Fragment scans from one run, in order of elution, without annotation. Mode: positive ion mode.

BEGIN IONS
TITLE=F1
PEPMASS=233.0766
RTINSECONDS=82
233.0774 100
229.0410 5
222.0386 4
220.0345 5
215.0239 8
211.0215 8
210.9703 4
206.9344 6
205.0153 6
197.0146 6
195.0550 6
194.0837 6
193.0800 6
187.0267 7
163.0775 4
161.9929 5
158.9256 5
118.0666 7
105.0341 30
101.0203 6
END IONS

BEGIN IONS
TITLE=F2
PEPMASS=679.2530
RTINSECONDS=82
552.9860 2
510.8040 2
509.7217 2
367.1430 4
366.1418 10
366.0949 3
365.1351 100
338.0994 11
337.1051 36
337.0432 2
322.0763 3
276.0810 3
139.0392 5
END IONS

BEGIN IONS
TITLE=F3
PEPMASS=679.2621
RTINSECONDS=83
550.4720 3
526.9446 3
521.9802 3
476.1038 4
433.4001 4
403.0401 4
390.0345 3
366.1383 25
365.1354 100
365.0452 2
359.9095 4
339.1145 3
338.1107 12
337.1037 33
334.0067 3
328.9816 3
262.1141 3
235.9046 3
227.2253 4
187.0329 3
139.0419 4
85.0676 3
END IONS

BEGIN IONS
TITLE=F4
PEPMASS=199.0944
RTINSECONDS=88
199.0922 100
194.9953 5
186.0904 9
183.1008 6
181.0911 13
178.9955 6
176.9791 6
174.9858 6
167.0312 7
166.0584 8
163.1100 6
158.0053 7
156.1407 7
154.1158 6
145.0124 7
126.0496 7
121.0651 12
109.0998 5
106.0341 6
105.0312 9
98.9735 6
77.0403 6
END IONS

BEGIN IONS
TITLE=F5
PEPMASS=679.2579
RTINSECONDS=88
599.0496 3
525.9686 2
502.9510 2
498.1664 2
434.4361 3
426.0667 2
417.9888 3
395.0804 2
367.1458 3
366.1381 21
365.1371 100
339.1034 2
338.1119 12
338.0687 4
337.1033 58
336.9729 4
331.2079 3
321.9441 4
298.9652 2
288.0528 3
242.0582 4
233.0849 4
END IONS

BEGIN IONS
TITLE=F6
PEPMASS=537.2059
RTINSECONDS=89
534.9947 3
500.7442 3
482.9549 3
454.9883 3
446.0493 3
437.9688 3
427.4477 3
408.9359 3
354.1015 3
339.1201 5
338.1096 16
337.1777 4
337.1052 100
337.0234 3
325.1996 3
324.9651 4
304.0827 3
291.0899 3
276.9944 3
225.1095 11
223.0714 3
167.0686 3
END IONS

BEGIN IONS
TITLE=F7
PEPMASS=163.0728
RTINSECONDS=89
163.0744 100
148.0517 8
140.0401 10
130.0429 8
105.0331 34
END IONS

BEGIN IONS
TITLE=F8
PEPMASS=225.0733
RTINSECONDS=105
225.0736 100
223.0969 8
213.9905 8
213.0424 7
209.0500 6
209.0151 8
207.0969 5
206.1105 5
201.9764 5
192.0397 13
189.0893 5
185.0631 9
182.9509 5
177.0847 6
169.0447 9
167.0757 5
165.0574 7
160.9907 5
149.0685 5
143.0728 6
116.0753 6
105.0315 13
END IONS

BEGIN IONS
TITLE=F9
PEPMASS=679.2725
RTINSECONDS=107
677.1223 2
657.1232 3
599.0444 3
584.4457 4
574.7929 2
561.1199 3
532.2371 4
514.1326 3
469.0573 3
450.0522 3
443.8124 3
404.4590 3
371.9556 3
367.1279 3
366.1433 14
365.1363 100
364.8276 3
338.1108 6
337.1052 52
324.8493 2
305.0242 3
191.0968 4
END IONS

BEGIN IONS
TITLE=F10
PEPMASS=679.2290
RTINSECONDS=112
570.0067 4
531.1705 4
520.2308 3
517.0837 3
515.1476 3
481.4084 3
459.0531 4
369.0928 3
367.1429 7
366.1423 14
366.0834 3
366.0180 4
365.1360 100
338.1078 13
338.0743 4
337.1032 68
332.9406 3
302.2234 3
243.0514 4
219.0148 3
196.1068 3
185.0833 7
END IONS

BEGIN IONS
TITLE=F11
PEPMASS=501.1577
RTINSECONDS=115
501.1642 100
499.1616 11
495.8775 8
493.0392 11
481.3030 6
452.1889 6
447.2524 6
376.8213 7
365.1426 7
349.1029 7
327.0120 8
317.0904 10
295.1139 9
287.0591 8
278.0029 7
261.1107 9
254.9189 6
199.0644 8
179.0009 8
163.0748 6
157.0504 8
137.0584 7
END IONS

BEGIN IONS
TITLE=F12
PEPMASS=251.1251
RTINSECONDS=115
251.1256 100
233.0496 6
226.9607 9
217.0392 5
211.0513 5
209.0316 5
204.0528 5
197.0057 11
170.9147 4
154.9433 5
132.0821 5
120.0811 4
END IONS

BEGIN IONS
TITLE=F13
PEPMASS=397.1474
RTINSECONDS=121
397.1484 100
389.0807 15
386.1207 10
371.0848 6
366.6512 13
364.0876 7
337.2379 6
337.1534 6
303.0773 7
301.1131 6
257.0614 6
253.1036 6
235.0734 8
224.0985 6
213.1052 7
211.0548 6
210.0903 12
209.0755 35
205.9510 8
160.9949 5
133.1065 6
117.0566 9
END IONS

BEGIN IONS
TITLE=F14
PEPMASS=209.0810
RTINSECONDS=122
209.0792 100
194.0565 14
194.0254 5
189.9584 7
181.0931 5
178.0586 5
150.0705 8
149.0566 36
149.0250 6
127.1102 4
125.9669 6
123.0802 5
105.0357 6
97.9920 4
END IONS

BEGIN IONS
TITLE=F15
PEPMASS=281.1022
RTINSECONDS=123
277.0788 15
270.0791 10
268.0728 100
263.0907 14
260.0854 10
259.0646 31
253.0674 10
241.0396 10
232.0617 21
223.0574 18
219.0184 15
202.0499 11
185.0793 55
177.0091 12
176.0878 10
176.0447 14
167.0699 17
153.0597 12
127.0383 14
125.0563 9
98.9753 12
85.0272 15
END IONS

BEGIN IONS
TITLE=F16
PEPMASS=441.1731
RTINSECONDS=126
441.1735 100
439.1307 7
421.1186 5
411.2960 6
404.7260 4
390.1118 7
349.9778 5
337.1099 12
315.0430 5
286.0502 5
234.0737 6
211.0682 7
203.0577 9
195.0812 5
186.0479 6
181.0716 5
165.0274 6
163.0717 4
150.9863 5
144.9801 4
137.0583 5
125.0961 5
END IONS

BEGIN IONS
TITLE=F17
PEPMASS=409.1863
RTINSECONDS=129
409.1887 100
407.1804 12
391.2025 6
364.7791 6
361.0813 4
358.2486 6
351.1484 4
323.1988 6
322.6779 5
322.1240 6
312.9362 6
307.0871 6
297.1004 6
259.0630 6
243.0666 4
241.0752 6
234.0890 5
191.0374 6
189.1243 4
172.1412 6
136.0766 5
120.0812 5
END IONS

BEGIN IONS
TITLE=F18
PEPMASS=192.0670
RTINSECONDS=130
192.0653 15
182.0530 4
181.0381 3
174.1301 3
174.0942 4
174.0532 28
168.9775 5
157.0729 5
149.9532 5
149.0073 5
147.0607 11
146.0598 100
135.0435 3
133.0640 4
119.0864 4
118.0668 4
117.0571 4
END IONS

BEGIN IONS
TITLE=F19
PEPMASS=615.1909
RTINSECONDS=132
362.1011 2
338.1105 19
337.1045 100
336.9628 2
302.0740 3
301.0730 14
279.0855 2
243.0539 3
END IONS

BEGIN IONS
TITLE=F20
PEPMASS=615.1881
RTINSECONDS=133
592.1648 2
532.0184 2
517.0741 3
473.0236 3
428.0462 3
409.1851 3
406.6870 2
365.1307 3
339.1172 4
338.1105 22
338.0495 3
337.1053 100
301.0751 15
260.1087 2
250.0314 2
244.0885 2
226.0802 2
195.0375 2
END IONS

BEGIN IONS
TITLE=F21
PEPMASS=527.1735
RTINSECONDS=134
527.1776 100
524.2501 8
467.1604 11
466.1682 8
460.1285 8
429.1553 8
402.9673 8
339.1100 7
338.1001 16
337.1053 20
329.0908 13
315.1212 7
284.1569 8
281.1395 7
267.1591 8
267.0946 9
265.1439 13
245.0739 7
220.7689 7
206.1081 7
176.9882 7
167.0390 7
END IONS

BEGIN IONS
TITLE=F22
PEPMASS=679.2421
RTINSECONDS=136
627.5099 3
587.6261 3
550.8261 3
548.5946 3
519.2144 3
425.9264 3
406.0497 3
393.9443 5
366.1385 21
366.0602 4
365.1371 100
338.1074 14
337.1678 3
337.1036 51
337.0554 4
314.0925 4
307.0899 3
271.0199 3
265.0948 4
264.0784 4
243.0978 4
219.0253 4
END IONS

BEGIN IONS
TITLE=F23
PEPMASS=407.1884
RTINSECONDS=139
407.1899 100
391.1930 8
369.1618 8
339.6636 7
311.0894 8
305.1563 9
283.0196 7
276.1065 8
273.0893 9
269.0687 8
249.1107 9
248.0918 9
229.1022 10
213.0764 9
184.1262 8
151.0400 13
149.0629 8
148.0811 8
133.1007 8
106.0341 14
87.0998 7
86.0974 8
END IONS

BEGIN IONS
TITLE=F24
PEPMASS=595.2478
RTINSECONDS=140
593.2225 7
491.1892 6
436.1651 6
354.1844 6
338.1014 7
337.1047 88
334.0678 6
300.1280 6
284.1542 9
283.1514 100
283.1218 14
282.1400 19
281.1340 48
279.1175 10
268.0755 6
265.1427 8
261.0442 8
251.1289 10
250.1235 6
198.0108 6
189.0231 6
180.0662 5
END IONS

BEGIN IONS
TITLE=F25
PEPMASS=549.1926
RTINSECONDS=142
549.1893 26
547.1407 4
544.6649 4
464.1835 4
388.9678 3
382.9706 4
338.1110 17
337.1056 100
323.1433 7
319.1153 3
283.1491 4
281.1085 4
262.9041 4
251.1170 5
233.0765 15
219.0581 4
205.0441 3
198.0091 4
196.1410 4
189.0445 5
157.0926 5
97.0296 4
END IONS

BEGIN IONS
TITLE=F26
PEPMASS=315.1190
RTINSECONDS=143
150.0623 13
149.0600 100
105.0338 11
END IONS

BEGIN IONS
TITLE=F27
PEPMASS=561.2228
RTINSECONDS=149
527.1537 2
405.1439 10
405.0829 2
391.1329 2
389.1364 5
388.1362 22
387.1332 100
337.1007 6
305.0894 3
250.0644 2
249.0657 38
233.0528 2
232.0548 2
231.0538 40
213.0433 15
195.0339 7
END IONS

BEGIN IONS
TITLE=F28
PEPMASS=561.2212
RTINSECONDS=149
527.1595 7
461.1693 4
405.1429 15
389.1573 4
389.0855 4
388.1287 9
387.1337 100
385.1778 14
383.1680 5
337.1049 28
323.1273 4
307.1112 3
267.0751 4
250.2692 4
250.0703 6
249.0655 43
231.0562 59
217.0861 5
213.0446 25
211.0959 5
177.0255 4
145.0458 4
END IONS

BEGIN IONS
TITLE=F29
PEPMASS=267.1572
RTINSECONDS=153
267.1556 98
265.1392 6
250.1159 16
249.1530 5
249.1106 100
249.0762 6
219.0997 7
218.0950 5
217.0887 5
204.0793 7
200.0859 6
193.0417 6
189.0939 10
188.0764 5
187.0801 15
161.0943 5
161.0580 8
160.0846 6
159.0817 7
141.0708 7
129.0715 6
128.0602 5
END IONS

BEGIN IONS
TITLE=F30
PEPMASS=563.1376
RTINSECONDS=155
563.1420 100
544.6479 6
531.1405 4
468.1628 5
464.1740 5
461.1243 4
425.3388 5
405.1812 5
379.9116 5
366.1606 6
366.0907 4
365.1364 9
365.0848 9
353.1947 5
344.1037 4
337.1011 19
283.0827 6
267.1233 5
266.0775 5
215.0739 4
181.0496 7
168.0639 4
END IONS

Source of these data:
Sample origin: Homo sapiens
MS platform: maXis
Study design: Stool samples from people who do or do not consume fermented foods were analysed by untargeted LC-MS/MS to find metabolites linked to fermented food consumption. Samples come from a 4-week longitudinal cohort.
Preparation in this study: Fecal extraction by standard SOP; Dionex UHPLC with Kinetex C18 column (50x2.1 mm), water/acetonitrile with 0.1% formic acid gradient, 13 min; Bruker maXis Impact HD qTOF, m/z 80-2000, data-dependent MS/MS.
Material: feces
Data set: Danone fermentation study
Repository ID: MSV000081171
